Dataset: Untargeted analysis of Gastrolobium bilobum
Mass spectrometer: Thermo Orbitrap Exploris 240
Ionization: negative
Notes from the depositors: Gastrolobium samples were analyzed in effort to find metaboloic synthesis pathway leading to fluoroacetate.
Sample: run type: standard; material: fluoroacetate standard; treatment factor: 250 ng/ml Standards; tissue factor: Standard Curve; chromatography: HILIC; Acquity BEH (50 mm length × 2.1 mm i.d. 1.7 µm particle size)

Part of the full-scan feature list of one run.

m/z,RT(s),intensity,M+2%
173.829,100,5.2e4,-
114.934,100,3.7e4,-
299.820,100,3.0e4,-
92.928,101,2.0e5,-
101.934,101,1.3e5,-
66.010,101,1.0e5,-
296.890,101,7.2e4,-
315.833,101,6.9e4,-
197.852,101,4.5e4,-
197.890,101,4.2e4,-
79.018,101,4.0e4,-
102.949,101,3.5e4,-
187.098,101,3.4e4,-
80.002,101,3.4e4,-
147.019,101,3.3e4,-
180.900,101,1.9e5,-
234.921,101,3.5e4,-
173.046,101,2.6e4,-
299.919,101,1.7e5,-
177.903,101,1.0e5,-
285.909,101,3.8e4,-
221.843,101,3.5e4,-
265.851,101,6.3e4,-
255.927,101,5.9e4,-
174.887,101,5.7e4,-
339.838,101,4.9e4,-
316.909,101,4.0e4,-
103.004,101,3.8e4,-
286.862,101,2.8e4,-
310.931,101,2.6e4,-
134.035,101,2.4e4,-
237.949,101,1.7e5,-
121.944,101,1.1e5,-
228.903,101,5.7e4,-
317.830,101,5.7e4,-
128.878,101,4.5e4,-
229.001,101,3.6e4,-
357.879,101,3.5e4,-
306.846,101,2.7e4,-
142.945,101,2.5e4,-
176.826,101,8.3e4,-
289.908,101,5.4e4,-
121.039,101,3.0e4,-
166.994,101,2.7e4,-
262.854,101,2.7e4,-
325.862,102,4.9e4,-
384.935,102,4.7e4,-
228.987,102,4.0e4,-
178.904,102,3.3e4,-
400.909,102,3.2e4,-
275.888,102,2.5e4,-
68.996,102,1.2e5,-
274.890,102,5.4e4,-
227.054,102,5.0e4,-
153.869,102,4.3e4,-
374.833,102,4.2e4,-
200.953,102,4.1e4,-
101.981,102,3.5e4,-
332.849,102,3.3e4,-
298.888,102,3.2e4,-
312.864,102,2.4e4,-
172.868,102,1.5e5,-
287.912,102,1.1e5,-
252.978,102,9.9e4,-
144.992,102,5.1e4,-
366.887,102,4.2e4,-
207.919,102,4.0e4,-
274.880,102,3.9e4,-
290.894,102,2.7e4,-
239.945,102,4.3e4,-
267.848,102,4.1e4,-
293.176,102,3.5e4,-
57.976,102,6.9e4,-
184.984,102,4.2e4,-
214.923,102,3.9e4,-
195.855,102,3.8e4,-
174.865,102,3.6e4,-
187.861,102,2.4e5,-
142.982,102,1.4e5,-
189.858,102,1.4e5,-
255.822,102,1.3e5,-
462.165,102,8.4e4,-
143.952,102,6.4e4,-
189.940,102,5.5e4,-
176.949,102,5.2e4,-
452.136,102,4.6e4,-
175.942,102,4.6e4,-
297.823,102,3.8e4,-
229.001,102,3.8e4,-
191.855,102,2.9e4,-
221.903,102,1.5e5,-
248.922,102,1.5e5,-
478.128,102,1.4e5,-
514.178,102,1.3e5,-
212.979,102,1.2e5,-
492.196,102,1.0e5,-
344.979,102,8.9e4,-
214.880,102,5.6e4,-
212.965,102,5.6e4,-
552.168,102,4.6e4,-
530.152,102,4.4e4,-
140.986,102,4.0e4,-
476.187,102,3.8e4,-
249.942,102,3.6e4,-
260.966,102,3.5e4,-
294.982,102,3.5e4,-
463.182,103,1.3e5,-
249.095,103,1.2e5,-
215.877,103,1.1e5,-
158.847,103,8.8e4,-
185.947,103,8.5e4,-
504.150,103,7.8e4,-
194.989,103,6.7e4,-
186.934,103,6.1e4,-
166.833,103,5.9e4,-
145.051,103,3.7e4,-
239.067,103,1.6e5,-
188.942,103,1.1e5,-
266.086,103,9.2e4,-
96.970,103,6.1e4,-
223.900,103,5.9e4,-
157.931,103,5.6e4,-
146.962,103,3.8e4,-
259.816,103,3.8e4,-
122.975,103,3.0e4,-
118.993,103,2.5e5,-
68.996,103,1.6e5,-
211.931,103,1.1e5,-
136.910,103,7.2e4,-
273.883,103,5.3e4,-
163.986,103,5.3e4,-
72.993,103,2.6e4,-
212.927,103,1.8e5,-
268.901,103,9.7e4,-
168.989,103,7.2e4,-
362.970,103,2.7e5,-
248.887,103,7.8e4,-
240.871,103,4.8e4,-
298.887,103,4.1e4,-
234.872,103,3.4e4,-
207.051,103,3.4e4,-
245.984,103,1.1e5,-
335.891,103,6.3e4,-
223.909,103,5.1e4,-
289.890,103,3.9e4,-
364.928,103,3.8e4,-
374.833,103,3.3e4,-
77.004,103,3.2e4,-
215.033,103,2.7e4,-
104.954,103,1.6e5,-
290.905,103,6.3e4,-
228.903,103,6.3e4,-
128.878,103,4.1e4,-
230.900,103,4.0e4,-
201.906,103,3.6e4,-
312.864,103,3.0e4,-
318.980,104,9.2e4,-
296.890,104,6.4e4,-
318.872,104,4.8e4,-
328.959,104,4.3e4,-
270.898,104,4.3e4,-
315.927,104,3.9e4,-
324.890,104,3.9e4,-
68.014,104,3.0e4,-
192.929,104,2.6e4,-
336.948,104,5.7e4,-
239.945,104,4.2e4,-
400.836,104,4.1e4,-
279.997,104,3.0e4,-
197.890,104,2.8e4,-
121.039,104,2.5e4,-
332.849,104,2.5e4,-
286.951,104,2.5e5,-
322.893,104,5.7e4,-
316.909,104,3.3e4,-
172.941,104,3.2e4,-
376.830,104,3.1e4,-
174.956,104,9.1e4,-
88.004,104,6.2e4,-
238.870,104,4.1e4,-
207.919,104,3.7e4,-
122.976,104,3.5e4,-
63.993,104,4.0e4,-
262.854,104,3.9e4,-
236.830,104,3.6e4,-
237.871,104,3.5e4,-
146.939,105,1.9e5,-
184.916,105,4.1e4,-
79.018,105,3.2e4,-
288.946,105,9.6e4,-
239.903,105,2.6e4,-
168.981,105,3.4e4,-
287.951,105,3.2e4,-
166.994,105,3.1e4,-
140.986,105,3.0e4,-
285.908,105,4.8e4,-
165.023,105,2.6e4,-
262.990,105,3.2e4,-
190.934,105,3.0e4,-
343.893,105,2.4e4,-
256.961,106,2.8e4,-
187.098,106,3.7e4,-
265.951,106,6.8e4,-
196.994,106,6.6e4,-
375.878,106,2.9e4,-
356.940,106,2.7e4,-
316.875,106,1.1e5,-
243.000,106,6.3e4,-
262.976,106,4.3e4,-
312.865,106,2.8e4,-
292.892,106,2.6e4,-
210.983,106,3.3e4,-
188.933,107,5.0e4,-
157.012,107,4.5e4,-
364.890,107,3.3e4,-
314.931,107,3.0e4,-
238.932,107,2.2e5,-
134.047,107,5.1e4,-
294.982,107,3.2e4,-
287.951,107,2.8e4,-
408.857,107,3.3e4,-
318.952,107,3.0e4,-
403.878,107,3.0e4,-
184.993,107,2.8e4,-
370.869,107,2.5e4,-
328.998,107,4.0e4,-
229.001,107,3.4e4,-
520.837,107,4.0e4,-
192.840,107,2.6e4,-
174.002,107,5.3e4,-
233.924,107,5.1e4,-
168.981,107,3.6e4,-
279.930,107,3.5e4,-
82.029,107,2.9e4,-
199.007,107,2.6e4,-
343.894,107,2.5e4,-
170.944,108,8.3e4,-
228.987,108,3.5e4,-
231.939,108,2.6e4,-
400.836,108,2.4e4,-
138.860,108,9.9e4,-
219.963,108,9.7e4,-
240.929,108,9.6e4,-
310.902,108,6.8e4,-
101.981,108,5.4e4,-
376.920,108,4.7e4,-
292.892,108,2.9e4,-
446.906,108,2.6e4,-
98.972,108,2.4e5,-
327.906,108,4.0e4,-
278.930,108,1.5e5,-
173.957,108,1.2e5,-
174.954,108,1.5e5,-
384.862,108,1.2e5,-
220.960,108,1.2e5,-
242.943,108,8.8e4,-
247.960,108,8.7e4,-
240.945,108,7.1e4,-
233.930,108,3.4e4,-
114.934,108,2.6e4,-
234.921,108,5.8e4,-
308.933,108,4.7e4,-
375.878,108,4.0e4,-
232.925,109,2.8e5,-
300.912,109,6.2e4,-
296.941,109,8.8e4,-
254.926,109,3.2e4,-
154.947,109,1.0e5,-
200.953,109,8.9e4,-
322.914,109,3.8e4,-
221.801,109,2.5e4,-
306.919,109,2.2e5,-
162.987,109,3.2e4,-
262.854,109,2.8e4,-
234.761,110,6.1e4,-
458.868,110,4.1e4,-
135.042,110,3.2e4,-
363.973,110,2.8e4,-
220.967,110,2.7e4,-
232.764,110,7.4e4,-
164.957,110,4.4e4,-
328.904,110,3.0e4,-
207.919,110,2.8e4,-
386.859,110,4.7e4,-
215.033,110,3.7e4,-
390.881,110,4.9e4,-
196.947,110,3.6e4,-
396.893,110,3.6e4,-
231.924,110,2.8e4,-
118.016,110,2.9e4,-
174.961,110,2.8e4,-
372.915,110,2.6e4,-
348.896,110,2.9e4,-
408.857,110,2.8e4,-
134.035,110,4.8e4,-
421.883,111,3.1e4,-
435.894,111,6.4e4,-
317.112,111,4.3e4,-
236.759,111,4.3e4,-
411.881,111,3.0e4,-
176.817,111,2.9e4,-
363.973,111,2.6e4,-
311.169,111,2.5e4,-
367.906,111,1.2e5,-
224.803,111,9.7e4,-
478.852,111,6.9e4,-
236.830,111,2.7e4,-
239.903,111,2.5e4,-
227.056,111,5.3e4,-
392.895,111,5.1e4,-
122.023,111,2.8e4,-
157.872,111,1.4e5,-
378.918,111,6.1e4,-
161.046,111,4.8e4,-
203.088,111,2.6e4,-
226.801,112,7.9e4,-
472.834,112,4.1e4,-
416.884,112,3.4e4,-
145.977,112,3.2e4,-
371.901,112,3.1e4,-
490.900,112,2.9e4,-
424.928,112,7.6e4,-
254.906,112,3.1e4,-
230.766,112,5.2e4,-
376.904,112,5.2e4,-
163.986,112,4.4e4,-
96.970,112,2.8e4,-
234.872,112,2.4e4,-
174.956,112,7.7e4,-
308.916,112,7.5e4,-
310.931,112,6.6e4,-
182.984,112,4.3e4,-
102.949,112,3.8e4,-
443.865,112,3.6e4,-
232.944,112,3.5e4,-
264.934,112,2.0e5,-
155.874,112,2.0e5,-
446.906,112,3.6e4,-
117.019,112,3.3e4,-
314.932,112,2.5e4,-
280.908,112,2.4e4,-
210.984,112,2.4e4,-
452.850,112,5.6e4,-
294.982,112,2.6e4,-
410.865,112,9.1e4,-
324.908,112,4.1e4,-
90.985,112,2.9e4,-
333.926,112,2.6e4,-
235.926,113,8.5e4,-
159.869,113,3.8e4,-
288.954,113,3.6e4,-
416.883,113,3.2e4,-
179.056,113,3.1e4,-
108.936,113,2.9e4,-
526.855,113,2.6e4,-
374.907,113,1.1e5,-
332.922,113,2.6e5,-
462.878,113,2.4e5,8
333.938,113,8.9e4,-
546.839,113,4.0e4,-
444.891,113,4.0e4,-
484.871,113,2.6e4,-
400.909,113,2.4e5,-
356.940,113,6.8e4,-
178.815,113,4.7e4,-
112.991,113,4.6e4,-
223.798,113,3.4e4,-
422.912,113,2.5e4,-
468.897,113,1.9e5,-
530.866,113,1.3e5,-
230.970,113,6.7e4,-
401.926,113,6.0e4,-
492.916,113,3.6e4,-
84.991,113,3.1e4,-
256.920,113,3.1e4,-
442.894,113,1.0e5,-
123.902,113,7.7e4,-
490.900,113,4.5e4,-
514.893,113,2.4e4,-
510.881,114,8.1e4,-
626.874,114,5.9e4,-
50.325,114,5.3e4,-
100.905,114,4.2e4,-
147.019,114,3.4e4,-
228.987,114,3.2e4,-
118.016,114,2.9e4,-
203.075,114,2.5e4,-
453.926,114,1.3e5,-
227.060,114,5.7e4,-
672.860,114,4.9e4,-
607.885,114,4.2e4,-
580.865,114,2.6e4,-
125.900,114,3.9e4,-
590.902,114,3.3e4,-
537.901,114,3.0e4,-
604.871,114,8.5e4,-
207.051,114,4.3e4,-
538.884,114,2.7e4,-
572.878,114,2.4e4,-
664.872,114,8.5e4,-
